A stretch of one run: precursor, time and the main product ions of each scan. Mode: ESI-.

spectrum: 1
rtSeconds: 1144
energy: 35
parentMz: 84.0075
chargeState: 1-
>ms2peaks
75.5393: 833
74.6817: 941
65.6105: 999
60.6036: 995
56.0607: 868
53.8528: 830
52.7789: 990
END

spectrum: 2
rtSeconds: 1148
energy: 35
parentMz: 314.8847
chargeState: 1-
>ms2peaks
314.8825: 505
296.8729: 999
274.8897: 74
248.9288: 68
END

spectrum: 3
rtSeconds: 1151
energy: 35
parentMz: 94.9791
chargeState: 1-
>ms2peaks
94.9790: 705
76.9684: 999
END

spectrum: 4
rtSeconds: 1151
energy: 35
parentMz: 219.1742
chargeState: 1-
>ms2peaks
219.2634: 11
219.2176: 12
219.1967: 9
219.1742: 999
219.1398: 9
219.0961: 9
END

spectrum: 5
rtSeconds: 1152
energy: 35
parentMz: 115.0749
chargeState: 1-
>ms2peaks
115.0749: 999
87.0552: 68
74.9924: 193
71.0488: 143
71.0122: 877
68.9944: 127
61.9170: 54
END

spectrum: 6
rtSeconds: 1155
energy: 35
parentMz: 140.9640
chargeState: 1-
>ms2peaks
140.9639: 28
75.9930: 60
74.9922: 999
56.9941: 20
END

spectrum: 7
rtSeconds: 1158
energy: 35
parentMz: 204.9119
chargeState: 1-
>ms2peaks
204.9118: 988
187.9175: 82
120.9706: 400
114.9631: 321
99.1011: 75
85.0276: 82
66.9711: 72
59.9836: 235
56.9943: 999
END

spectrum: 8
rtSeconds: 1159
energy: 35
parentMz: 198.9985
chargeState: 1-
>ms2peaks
180.9553: 28
172.9756: 47
154.9583: 109
146.9859: 133
132.9827: 47
128.9952: 999
78.9576: 26
74.9920: 31
68.9942: 238
58.9924: 205
END

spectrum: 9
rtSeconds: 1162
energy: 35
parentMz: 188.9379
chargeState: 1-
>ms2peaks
188.9377: 999
162.9580: 50
148.9604: 210
115.0737: 33
114.9632: 169
63.9335: 28
59.9837: 93
56.9943: 583
END

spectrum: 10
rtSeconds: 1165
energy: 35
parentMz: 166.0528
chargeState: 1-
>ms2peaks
166.0526: 999
140.9765: 37
122.9658: 69
122.0311: 8
80.9638: 24
79.9557: 337
68.9942: 114
60.9916: 20
END

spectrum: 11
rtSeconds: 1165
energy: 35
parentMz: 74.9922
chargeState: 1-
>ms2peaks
74.9922: 999
65.4675: 15
60.0864: 15
END

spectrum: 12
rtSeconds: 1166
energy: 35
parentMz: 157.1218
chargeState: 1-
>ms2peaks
157.1218: 624
113.0592: 42
90.9928: 21
90.9697: 999
78.9574: 33
75.9929: 43
74.9922: 279
66.0392: 21
END

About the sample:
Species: Mus musculus
Mass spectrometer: Thermo Q Exactive Orbitrap
Preparation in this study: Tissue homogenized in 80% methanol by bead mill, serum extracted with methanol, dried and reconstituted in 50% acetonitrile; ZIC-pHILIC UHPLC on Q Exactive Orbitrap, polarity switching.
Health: diabetic pregnancy (hyperglycemic)
Time: embryonic day 10
Material: maternal serum
Treatment: 13C-glucose infusion of dam for 3 hours
Genotype: Akita diabetic dam
Title: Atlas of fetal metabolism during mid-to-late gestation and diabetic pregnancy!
